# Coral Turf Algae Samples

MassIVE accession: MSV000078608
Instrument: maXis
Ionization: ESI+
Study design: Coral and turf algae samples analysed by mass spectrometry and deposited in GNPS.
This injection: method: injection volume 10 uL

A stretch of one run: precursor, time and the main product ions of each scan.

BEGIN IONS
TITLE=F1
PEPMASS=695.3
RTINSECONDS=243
108.0 4
135.1 3
194.1 4
264.5 4
339.2 4
372.9 4
533.3 23
534.3 4
695.2 5
695.3 100
END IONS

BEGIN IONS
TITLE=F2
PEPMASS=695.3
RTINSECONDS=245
265.2 3
270.0 3
316.2 3
350.2 3
496.3 3
500.5 3
533.3 16
534.3 5
535.3 4
695.3 100
END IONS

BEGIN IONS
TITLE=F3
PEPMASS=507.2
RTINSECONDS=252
126.0 5
209.1 5
232.9 9
392.2 5
450.9 7
489.4 7
503.6 8
505.2 7
505.2 4
507.3 100
END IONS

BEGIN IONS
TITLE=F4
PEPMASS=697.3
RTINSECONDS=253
250.5 8
257.5 8
265.1 9
295.1 8
476.3 8
535.3 12
543.8 8
665.8 9
694.8 8
697.3 100
END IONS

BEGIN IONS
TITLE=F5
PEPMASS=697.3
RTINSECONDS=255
147.0 3
212.1 3
224.1 3
276.6 4
303.7 3
429.9 3
535.3 16
536.3 7
647.6 3
697.3 100
END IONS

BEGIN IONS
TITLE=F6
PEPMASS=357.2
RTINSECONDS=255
119.0 12
130.0 12
131.0 11
182.0 11
249.1 11
276.1 13
288.9 11
294.5 10
355.3 12
357.2 100
END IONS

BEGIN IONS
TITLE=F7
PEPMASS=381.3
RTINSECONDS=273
171.1 15
274.1 7
325.6 7
330.3 6
333.2 8
335.2 6
335.9 6
339.4 6
363.8 6
381.3 100
END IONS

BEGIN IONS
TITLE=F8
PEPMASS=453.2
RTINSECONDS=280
99.6 6
339.3 4
366.9 5
391.1 5
404.4 5
452.9 4
453.2 100
453.2 9
453.4 4
END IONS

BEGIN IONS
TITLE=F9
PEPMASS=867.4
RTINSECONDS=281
134.0 9
437.2 6
453.1 6
453.2 100
454.2 14
455.2 15
456.2 6
503.9 6
541.8 6
825.0 6
END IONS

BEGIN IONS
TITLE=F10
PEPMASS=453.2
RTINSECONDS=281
171.1 4
202.0 4
217.8 3
299.6 4
308.0 4
364.4 4
385.1 4
395.8 4
420.0 4
453.2 100
END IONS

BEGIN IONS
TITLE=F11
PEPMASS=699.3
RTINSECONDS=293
175.2 5
258.9 6
377.3 7
537.3 29
538.3 16
645.3 6
656.9 6
696.3 6
699.2 8
699.4 100
END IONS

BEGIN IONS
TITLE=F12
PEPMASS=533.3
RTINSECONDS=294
111.0 2
230.1 1
408.0 2
434.2 2
474.5 2
530.3 2
530.8 4
530.9 1
533.1 1
533.3 100
END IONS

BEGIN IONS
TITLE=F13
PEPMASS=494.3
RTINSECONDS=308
93.1 5
202.0 6
236.2 31
238.6 5
288.9 5
460.2 5
470.1 5
476.3 8
484.8 5
494.3 100
END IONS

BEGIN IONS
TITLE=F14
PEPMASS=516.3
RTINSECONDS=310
104.8 4
337.2 5
362.1 5
413.2 5
413.3 8
429.3 27
430.3 9
484.8 4
516.3 4
516.3 100
END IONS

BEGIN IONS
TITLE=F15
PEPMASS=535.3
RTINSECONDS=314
200.0 4
308.4 4
324.6 5
366.8 4
422.8 3
423.6 4
444.8 4
464.8 4
532.3 4
535.3 100
END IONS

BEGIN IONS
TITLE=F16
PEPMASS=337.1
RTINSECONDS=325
141.4 7
148.1 8
267.2 7
276.9 7
316.0 7
317.0 7
317.4 7
335.2 9
337.1 100
337.2 11
END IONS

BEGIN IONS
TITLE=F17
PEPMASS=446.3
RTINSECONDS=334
157.0 4
159.1 4
218.2 5
236.2 21
237.1 5
285.2 5
370.0 5
428.3 14
444.3 5
446.3 100
END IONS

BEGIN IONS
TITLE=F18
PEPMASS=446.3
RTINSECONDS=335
236.1 33
342.9 4
384.4 4
389.1 4
418.8 5
425.1 5
428.3 7
429.3 4
444.3 5
446.3 100
END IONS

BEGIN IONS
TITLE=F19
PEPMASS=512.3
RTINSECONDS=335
104.1 18
132.1 14
194.0 8
289.1 10
354.8 10
465.9 8
507.5 8
509.8 8
510.7 9
512.4 100
END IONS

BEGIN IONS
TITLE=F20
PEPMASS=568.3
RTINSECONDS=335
63.7 8
65.2 7
125.0 6
141.8 7
184.1 100
232.6 7
487.9 7
550.3 10
566.3 7
568.3 34
END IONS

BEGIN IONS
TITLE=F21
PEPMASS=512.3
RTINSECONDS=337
104.1 20
132.1 4
227.0 5
272.3 5
299.3 5
338.5 6
354.3 4
506.0 5
507.7 5
512.4 100
END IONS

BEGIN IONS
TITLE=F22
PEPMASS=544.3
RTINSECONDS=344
104.1 8
124.6 3
125.0 5
163.0 2
184.1 41
185.1 7
399.1 2
526.3 5
542.3 2
544.3 100
END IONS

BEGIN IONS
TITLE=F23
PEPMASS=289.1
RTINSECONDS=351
120.5 8
177.0 12
220.9 8
233.1 35
234.1 10
240.1 14
249.1 9
270.1 8
276.7 8
289.2 100
END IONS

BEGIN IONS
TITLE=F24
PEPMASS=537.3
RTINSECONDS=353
187.6 6
242.1 6
404.0 5
425.8 6
440.9 5
443.6 5
534.5 6
534.5 5
537.3 100
537.5 5
END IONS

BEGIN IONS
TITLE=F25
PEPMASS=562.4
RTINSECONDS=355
79.7 6
104.1 7
132.1 13
155.1 4
377.9 4
377.9 4
553.3 4
562.4 100
562.4 13
562.6 5
END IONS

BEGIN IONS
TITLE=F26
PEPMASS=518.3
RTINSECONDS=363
104.1 16
194.1 7
212.1 6
313.3 18
318.7 7
459.2 34
460.3 8
461.2 6
499.0 7
518.3 100
END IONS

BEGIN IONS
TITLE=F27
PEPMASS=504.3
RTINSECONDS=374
105.1 6
393.3 6
423.3 6
441.6 7
445.3 27
446.3 13
446.7 6
485.2 6
504.3 100
504.7 6
END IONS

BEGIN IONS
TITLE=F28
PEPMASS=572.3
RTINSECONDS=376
104.1 11
184.1 20
212.9 8
352.2 8
445.3 34
446.3 12
504.3 100
505.3 33
570.3 17
572.3 14
END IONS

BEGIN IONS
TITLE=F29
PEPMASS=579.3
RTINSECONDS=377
134.9 8
191.1 7
213.0 7
223.1 8
243.1 7
353.3 57
354.3 16
366.8 8
429.1 7
579.3 100
END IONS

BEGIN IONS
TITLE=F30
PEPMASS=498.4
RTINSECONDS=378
184.1 17
236.1 51
366.1 9
408.2 9
430.2 9
480.4 13
481.4 8
495.4 13
496.3 9
498.4 100
END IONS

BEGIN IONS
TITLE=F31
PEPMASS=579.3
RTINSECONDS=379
221.1 6
249.0 8
251.2 6
353.3 58
354.3 10
398.3 6
452.2 5
521.3 6
579.3 100
579.4 6
END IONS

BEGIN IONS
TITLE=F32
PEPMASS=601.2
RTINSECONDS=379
221.2 8
227.1 8
268.0 6
271.0 25
271.0 9
481.3 7
559.8 6
578.3 6
599.2 6
601.3 100
END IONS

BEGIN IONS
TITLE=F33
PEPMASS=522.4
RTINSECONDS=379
61.1 6
131.1 7
184.1 22
236.2 22
239.2 7
258.1 7
435.3 7
504.4 9
520.4 19
522.4 100
END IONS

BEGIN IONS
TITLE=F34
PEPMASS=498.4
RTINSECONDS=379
77.5 7
97.1 8
236.1 30
237.2 17
286.2 7
419.1 7
422.3 9
473.3 7
496.3 9
498.4 100
END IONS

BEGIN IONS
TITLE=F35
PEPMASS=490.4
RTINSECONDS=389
104.1 11
118.8 3
132.1 3
167.9 3
189.8 4
288.9 3
394.3 3
464.9 3
487.1 4
490.4 100
END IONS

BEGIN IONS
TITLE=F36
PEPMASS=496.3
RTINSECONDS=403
268.3 6
305.1 5
375.2 6
393.3 6
409.3 36
410.3 10
411.3 8
437.3 7
475.2 6
496.4 100
END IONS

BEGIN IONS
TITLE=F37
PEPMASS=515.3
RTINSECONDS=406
135.1 3
375.2 3
419.2 5
447.0 3
463.9 5
494.3 4
511.6 4
512.1 4
512.4 3
515.3 100
END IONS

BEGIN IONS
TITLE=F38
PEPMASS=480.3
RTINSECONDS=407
184.1 10
198.1 8
308.3 19
339.3 100
340.3 22
341.3 19
419.3 16
462.3 22
478.3 8
480.3 40
END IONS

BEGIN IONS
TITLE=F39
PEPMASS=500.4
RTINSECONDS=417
104.1 9
186.1 6
236.1 16
244.9 7
363.0 7
425.8 7
482.4 8
497.4 10
500.4 100
500.4 12
END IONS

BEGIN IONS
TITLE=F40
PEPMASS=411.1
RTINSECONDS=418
179.1 2
189.2 3
210.2 2
301.1 5
352.3 2
363.2 2
384.5 3
395.8 3
409.3 3
411.1 100
END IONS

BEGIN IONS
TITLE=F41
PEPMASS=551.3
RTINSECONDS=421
144.1 9
186.1 12
208.0 10
227.0 10
242.0 10
376.8 9
382.8 11
409.2 9
549.3 9
551.4 100
END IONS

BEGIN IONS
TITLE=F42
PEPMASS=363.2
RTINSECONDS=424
159.0 9
197.0 12
199.0 8
213.0 9
227.0 11
249.2 9
320.1 9
330.1 10
363.2 100
363.3 10
END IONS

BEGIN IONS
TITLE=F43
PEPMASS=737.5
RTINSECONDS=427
227.0 14
301.2 8
356.0 8
378.9 8
397.2 9
546.3 11
618.1 8
648.3 8
733.6 8
737.5 100
END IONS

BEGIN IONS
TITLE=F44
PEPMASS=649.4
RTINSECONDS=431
146.1 7
277.2 8
324.2 7
345.2 7
517.8 7
591.3 7
618.5 7
649.4 100
649.6 12
649.7 7
END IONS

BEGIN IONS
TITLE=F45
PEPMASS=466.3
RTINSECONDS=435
155.0 3
198.1 2
294.3 14
295.3 3
312.3 11
392.3 4
423.3 3
448.3 12
449.3 3
466.3 100
END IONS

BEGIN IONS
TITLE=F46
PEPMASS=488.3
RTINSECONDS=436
194.9 10
365.3 8
407.3 9
427.3 10
429.3 8
429.3 9
445.3 58
446.3 10
447.3 11
488.3 100
END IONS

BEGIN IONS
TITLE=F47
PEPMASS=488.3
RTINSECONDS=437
146.0 7
177.0 17
195.0 10
427.3 13
428.4 9
445.3 45
446.3 15
470.3 9
476.7 9
488.3 100
END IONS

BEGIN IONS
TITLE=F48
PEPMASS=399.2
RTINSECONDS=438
61.8 7
207.1 8
213.9 7
317.0 6
338.6 8
351.0 6
357.1 6
368.2 7
397.7 7
399.2 100
END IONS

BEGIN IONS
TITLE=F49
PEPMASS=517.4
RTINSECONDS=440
107.2 9
159.1 6
216.9 7
234.9 7
320.3 6
347.1 7
352.3 7
507.1 8
509.1 7
517.4 100
END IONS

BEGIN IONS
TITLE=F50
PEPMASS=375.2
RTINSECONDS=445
159.0 12
160.1 8
253.0 6
263.2 6
328.9 5
351.2 5
355.6 8
357.8 6
373.2 5
375.3 100
END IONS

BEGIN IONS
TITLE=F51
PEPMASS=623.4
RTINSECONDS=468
235.1 15
311.2 15
312.2 13
335.2 36
336.3 10
354.2 8
355.8 8
619.4 9
620.4 29
623.4 100
END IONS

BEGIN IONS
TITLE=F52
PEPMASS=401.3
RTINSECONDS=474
132.1 1
137.9 2
159.0 1
259.6 2
264.5 2
357.4 1
375.3 2
399.3 11
401.2 2
401.3 100
END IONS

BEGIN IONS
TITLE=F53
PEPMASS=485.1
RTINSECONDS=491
123.1 8
180.1 8
225.0 8
227.0 9
446.1 10
459.9 8
482.3 13
482.4 16
483.3 8
485.1 100
END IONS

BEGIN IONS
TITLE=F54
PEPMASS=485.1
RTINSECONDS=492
109.1 3
217.1 3
227.0 3
227.0 3
243.9 2
320.7 2
477.8 2
482.4 6
483.4 3
485.1 100
END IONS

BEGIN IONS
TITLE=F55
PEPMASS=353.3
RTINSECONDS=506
123.1 8
159.0 7
224.0 8
253.2 9
263.9 9
269.0 8
282.5 8
314.3 8
325.3 7
353.3 100
END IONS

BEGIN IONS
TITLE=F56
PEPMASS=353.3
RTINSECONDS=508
97.0 4
119.1 3
246.1 4
297.2 4
313.3 3
321.6 3
337.3 3
344.0 3
351.2 14
353.3 100
END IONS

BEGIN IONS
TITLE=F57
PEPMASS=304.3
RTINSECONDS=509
121.1 6
157.0 5
191.0 5
215.6 4
242.9 5
258.9 5
262.5 7
283.1 6
300.2 5
304.3 100
END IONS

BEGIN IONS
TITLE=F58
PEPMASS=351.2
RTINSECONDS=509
142.0 5
180.0 6
187.2 6
212.0 5
213.0 7
311.3 6
313.3 5
337.1 5
349.2 7
351.2 100
END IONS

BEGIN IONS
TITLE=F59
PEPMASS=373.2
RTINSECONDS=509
147.1 5
259.1 7
277.2 6
312.3 6
329.3 7
330.2 7
355.1 6
368.2 6
371.2 7
373.2 100
END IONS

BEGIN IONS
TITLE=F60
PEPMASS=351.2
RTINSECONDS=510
143.0 6
145.1 6
288.2 6
288.5 5
292.1 6
313.3 8
331.3 8
348.8 6
349.2 10
351.2 100
END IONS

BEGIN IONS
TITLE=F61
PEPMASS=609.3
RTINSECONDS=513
499.2 11
503.2 11
531.2 10
549.2 12
550.3 15
551.3 11
559.2 11
591.3 10
609.3 100
609.3 29
END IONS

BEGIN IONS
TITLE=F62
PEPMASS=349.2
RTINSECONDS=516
123.1 4
151.0 5
207.8 6
215.0 4
231.1 4
249.9 4
303.7 4
347.2 12
347.3 4
349.2 100
END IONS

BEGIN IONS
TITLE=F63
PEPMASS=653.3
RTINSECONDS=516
301.8 4
329.2 4
344.2 4
347.2 4
349.2 100
350.2 34
351.2 3
576.3 4
611.4 3
653.3 34
END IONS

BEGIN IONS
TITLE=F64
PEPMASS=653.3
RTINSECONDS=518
349.2 100
350.2 21
351.2 3
653.3 19
END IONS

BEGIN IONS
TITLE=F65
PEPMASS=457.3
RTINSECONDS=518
170.9 7
173.1 6
193.0 6
319.1 8
349.2 12
349.3 10
397.3 7
402.7 8
457.3 100
457.7 7
END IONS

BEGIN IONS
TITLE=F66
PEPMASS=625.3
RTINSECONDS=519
424.9 15
452.2 14
465.2 24
466.2 21
486.2 14
494.3 19
503.2 18
538.3 25
565.2 16
625.3 100
END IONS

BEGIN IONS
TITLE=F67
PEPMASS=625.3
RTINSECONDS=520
451.2 9
466.2 11
492.2 7
493.3 8
503.2 6
505.3 7
538.3 13
565.2 19
566.2 6
625.3 100
END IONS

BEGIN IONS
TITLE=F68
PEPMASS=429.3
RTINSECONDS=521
158.0 7
169.1 5
227.0 19
249.4 6
278.9 5
290.9 6
294.9 7
346.0 5
360.2 5
429.3 100
END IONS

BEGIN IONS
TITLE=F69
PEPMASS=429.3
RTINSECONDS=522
125.4 3
136.1 3
186.9 3
205.2 3
227.0 11
335.2 3
408.3 3
411.3 3
426.7 3
429.3 100
END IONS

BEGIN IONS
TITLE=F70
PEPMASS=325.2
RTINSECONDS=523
108.0 7
114.1 6
181.8 7
181.9 6
252.6 7
285.1 6
323.1 6
323.2 8
325.2 100
325.3 28
END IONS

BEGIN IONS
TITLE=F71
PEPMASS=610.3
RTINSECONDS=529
531.2 56
549.3 35
550.3 20
551.3 18
559.2 29
560.2 17
591.3 75
592.3 18
610.3 100
610.3 17
END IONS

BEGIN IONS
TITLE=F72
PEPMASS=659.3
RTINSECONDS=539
119.0 2
139.0 2
211.1 2
227.0 2
255.9 2
257.2 1
453.9 2
576.3 2
582.2 2
659.3 100
END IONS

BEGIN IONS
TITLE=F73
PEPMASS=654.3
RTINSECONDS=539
391.2 25
393.1 17
469.1 19
525.2 28
526.2 15
581.2 53
582.3 26
637.3 100
638.3 54
639.3 16
END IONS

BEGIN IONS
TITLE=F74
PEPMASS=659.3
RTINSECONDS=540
213.1 1
339.3 1
391.2 2
496.3 1
522.9 1
633.5 1
638.3 1
646.2 1
659.3 100
659.4 1
END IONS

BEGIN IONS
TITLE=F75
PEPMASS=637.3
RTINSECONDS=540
147.1 8
239.0 13
337.0 39
393.1 35
394.1 9
469.1 11
525.2 27
581.2 37
582.2 15
637.3 100
END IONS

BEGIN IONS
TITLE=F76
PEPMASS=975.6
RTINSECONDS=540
227.0 26
259.3 9
327.2 10
339.3 43
340.3 11
659.3 100
660.3 34
660.5 11
661.3 17
662.3 18
END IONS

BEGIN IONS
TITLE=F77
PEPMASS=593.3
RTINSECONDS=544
457.9 3
460.2 13
505.2 4
519.2 4
533.3 22
534.3 9
535.3 4
590.2 3
591.3 4
593.3 100
END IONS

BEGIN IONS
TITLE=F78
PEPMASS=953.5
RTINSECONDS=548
227.0 10
265.9 6
593.1 11
677.3 16
679.3 10
791.5 7
792.5 10
898.3 7
910.8 7
953.5 100
END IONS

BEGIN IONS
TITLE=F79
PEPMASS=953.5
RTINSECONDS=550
159.0 7
175.1 7
227.0 12
515.2 9
517.3 9
678.3 13
679.3 19
791.5 7
792.5 7
953.5 100
END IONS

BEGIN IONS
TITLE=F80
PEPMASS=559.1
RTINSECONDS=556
131.5 3
169.1 3
301.2 20
315.5 3
316.2 3
355.1 3
443.8 3
559.1 100
559.2 6
559.4 4
END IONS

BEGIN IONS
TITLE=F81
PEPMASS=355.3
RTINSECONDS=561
133.1 12
155.1 8
268.2 9
308.9 9
313.3 11
320.3 8
331.3 22
353.2 8
355.1 12
355.3 100
END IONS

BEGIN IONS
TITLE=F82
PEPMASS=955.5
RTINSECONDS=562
173.1 5
223.2 5
227.0 7
347.1 6
482.9 6
679.3 15
680.3 8
888.4 6
940.3 6
955.5 100
END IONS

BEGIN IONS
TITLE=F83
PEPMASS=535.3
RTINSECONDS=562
434.2 9
436.2 12
447.2 13
448.2 18
471.3 8
507.3 11
517.3 8
533.3 8
533.7 8
535.3 100
END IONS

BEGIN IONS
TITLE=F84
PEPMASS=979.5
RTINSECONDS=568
216.9 8
227.0 18
405.1 7
515.3 7
677.3 20
678.3 7
705.3 13
707.4 7
817.5 9
979.5 100
END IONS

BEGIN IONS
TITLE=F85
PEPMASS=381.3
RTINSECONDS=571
108.0 4
176.0 3
224.0 3
227.0 5
265.9 3
281.9 3
335.9 3
381.3 100
381.4 2
END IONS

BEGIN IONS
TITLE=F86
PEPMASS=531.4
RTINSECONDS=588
106.3 9
194.1 100
195.1 13
227.0 12
362.9 9
430.9 9
473.3 10
484.6 10
529.4 15
531.2 9
END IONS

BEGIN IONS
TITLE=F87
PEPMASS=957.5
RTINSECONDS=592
226.9 22
347.1 14
396.9 15
430.9 12
634.9 10
669.8 9
679.3 16
680.3 13
681.4 12
957.6 100
END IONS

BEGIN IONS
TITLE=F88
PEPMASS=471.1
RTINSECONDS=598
116.1 22
172.1 7
172.1 48
208.1 9
255.5 8
268.1 8
286.0 15
471.1 100
471.3 17
471.4 9
END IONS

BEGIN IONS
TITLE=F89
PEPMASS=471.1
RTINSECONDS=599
116.1 16
128.1 4
172.1 28
173.1 8
286.0 4
288.0 4
468.4 4
469.4 3
471.1 100
471.3 4
END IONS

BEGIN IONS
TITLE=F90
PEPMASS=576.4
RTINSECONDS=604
227.0 6
380.3 5
531.2 4
565.9 5
573.4 7
573.6 4
573.9 5
574.4 8
576.4 100
576.8 6
END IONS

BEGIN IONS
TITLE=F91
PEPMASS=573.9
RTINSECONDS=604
166.1 67
260.9 54
439.2 63
445.3 54
527.1 49
559.0 54
565.4 100
566.4 70
571.4 64
573.5 53
END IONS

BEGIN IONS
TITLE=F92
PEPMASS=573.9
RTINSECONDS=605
159.0 73
336.9 60
371.2 60
392.9 60
437.9 63
540.4 62
543.3 65
566.4 79
571.2 63
573.9 100
END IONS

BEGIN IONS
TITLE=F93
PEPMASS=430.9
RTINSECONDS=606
157.0 9
159.0 24
227.0 100
227.1 9
229.0 10
362.9 7
428.3 7
428.7 8
429.3 8
431.2 9
END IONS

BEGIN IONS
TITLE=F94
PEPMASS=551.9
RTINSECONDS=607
183.7 59
210.1 52
243.2 77
254.1 47
417.3 79
477.4 46
485.3 48
523.7 49
541.4 53
551.9 100
END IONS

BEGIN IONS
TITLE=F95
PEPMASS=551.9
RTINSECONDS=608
166.6 53
254.5 71
417.2 58
518.3 74
532.3 59
543.4 100
543.9 81
544.4 56
551.6 52
551.9 58
END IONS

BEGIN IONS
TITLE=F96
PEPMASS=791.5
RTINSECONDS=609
129.1 6
159.0 16
198.3 8
227.0 16
447.9 7
498.9 6
515.3 17
515.9 15
517.3 21
791.5 100
END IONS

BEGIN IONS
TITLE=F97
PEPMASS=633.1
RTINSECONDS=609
96.9 9
159.0 22
227.0 70
254.1 7
362.9 25
422.9 8
430.9 21
471.8 7
633.2 100
633.4 9
END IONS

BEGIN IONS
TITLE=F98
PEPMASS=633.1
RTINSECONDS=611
159.0 10
222.1 3
227.0 15
228.0 4
362.9 9
430.9 8
598.4 4
624.9 5
631.4 4
633.2 100
END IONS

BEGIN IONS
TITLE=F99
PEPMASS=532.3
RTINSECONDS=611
144.1 4
368.2 4
395.2 4
437.0 4
465.2 4
492.6 4
521.9 5
530.4 5
532.3 5
532.4 100
END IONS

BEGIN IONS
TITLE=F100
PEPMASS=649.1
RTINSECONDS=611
174.9 9
176.0 8
227.0 20
291.2 10
379.9 9
447.9 8
514.8 9
647.4 28
649.1 100
649.4 12
END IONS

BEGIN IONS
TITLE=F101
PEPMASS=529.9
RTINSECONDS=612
169.2 48
268.5 46
329.3 46
362.9 62
395.2 99
465.2 78
520.4 51
521.4 50
521.9 100
527.4 46
END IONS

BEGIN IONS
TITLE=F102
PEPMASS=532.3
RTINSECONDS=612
123.1 8
129.0 9
155.8 8
188.6 11
226.9 12
264.2 9
329.2 22
467.8 9
521.9 9
532.4 100
END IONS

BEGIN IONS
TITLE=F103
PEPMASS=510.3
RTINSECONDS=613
60.2 9
85.4 9
146.1 8
210.1 10
373.2 16
499.9 11
507.9 10
508.4 9
510.3 100
510.6 8
END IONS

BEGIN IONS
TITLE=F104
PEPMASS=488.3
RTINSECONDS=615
159.0 9
216.9 10
227.0 13
241.1 9
284.9 10
424.9 11
463.3 20
477.3 9
486.3 14
488.3 100
END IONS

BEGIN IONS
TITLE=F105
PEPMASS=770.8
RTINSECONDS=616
163.5 11
227.0 100
228.0 15
301.2 12
362.9 14
430.9 11
430.9 21
498.9 12
566.9 14
566.9 11
END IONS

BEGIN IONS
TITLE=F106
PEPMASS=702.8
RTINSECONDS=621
159.0 33
227.0 100
362.9 41
363.9 20
430.9 69
431.9 15
498.9 14
566.9 20
634.9 26
673.3 13
END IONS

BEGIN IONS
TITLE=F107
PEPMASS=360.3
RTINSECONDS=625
125.0 6
139.4 5
159.0 14
191.0 5
227.0 11
276.0 4
291.2 4
341.3 5
360.2 5
360.3 100
END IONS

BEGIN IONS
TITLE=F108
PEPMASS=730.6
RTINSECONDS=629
227.0 13
228.0 4
237.2 4
281.2 3
283.2 5
325.8 4
393.3 100
394.3 30
394.6 4
728.5 5
END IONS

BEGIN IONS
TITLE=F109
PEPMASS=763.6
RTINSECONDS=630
227.0 24
362.9 8
393.3 100
394.3 34
395.3 8
556.9 12
557.9 10
760.6 8
761.5 9
763.5 10
END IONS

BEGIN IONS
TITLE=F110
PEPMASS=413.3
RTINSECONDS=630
145.1 6
171.0 8
190.1 7
301.1 9
371.2 9
411.3 16
413.3 100
413.4 6
END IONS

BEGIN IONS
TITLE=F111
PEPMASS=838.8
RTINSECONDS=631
159.0 14
168.9 9
227.0 100
362.9 22
394.3 9
447.9 8
498.9 18
566.9 25
634.9 27
702.9 58
END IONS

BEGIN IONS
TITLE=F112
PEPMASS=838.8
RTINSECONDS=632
159.0 25
196.2 14
227.0 100
229.0 13
362.9 14
383.2 10
430.9 44
566.9 55
634.9 21
702.9 58
END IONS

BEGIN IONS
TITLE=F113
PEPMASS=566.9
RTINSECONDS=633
141.0 11
159.0 14
223.0 10
227.0 100
294.9 29
362.9 30
430.9 42
533.4 11
534.3 10
566.9 10
END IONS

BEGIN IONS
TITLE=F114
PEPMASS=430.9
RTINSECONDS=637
135.0 6
159.0 19
227.0 100
228.0 12
229.0 10
249.1 6
260.1 7
365.0 6
409.9 6
429.3 9
END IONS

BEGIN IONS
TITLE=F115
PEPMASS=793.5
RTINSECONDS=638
227.0 20
266.9 6
329.3 7
336.3 9
430.9 8
515.3 22
516.3 9
519.3 16
520.3 12
793.5 100
END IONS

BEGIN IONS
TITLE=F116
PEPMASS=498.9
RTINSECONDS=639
115.9 8
159.0 30
184.9 7
195.9 6
226.4 8
227.0 100
268.0 6
293.0 9
362.9 15
497.4 13
END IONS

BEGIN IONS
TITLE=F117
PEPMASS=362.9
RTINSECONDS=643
152.6 8
159.0 56
205.0 7
227.0 100
228.0 8
229.0 9
261.0 7
360.3 10
361.2 10
363.2 8
END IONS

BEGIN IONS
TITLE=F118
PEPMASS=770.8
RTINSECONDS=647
159.0 35
227.0 100
228.0 18
294.9 12
362.9 50
430.9 52
498.9 54
566.9 41
634.9 39
702.9 15
END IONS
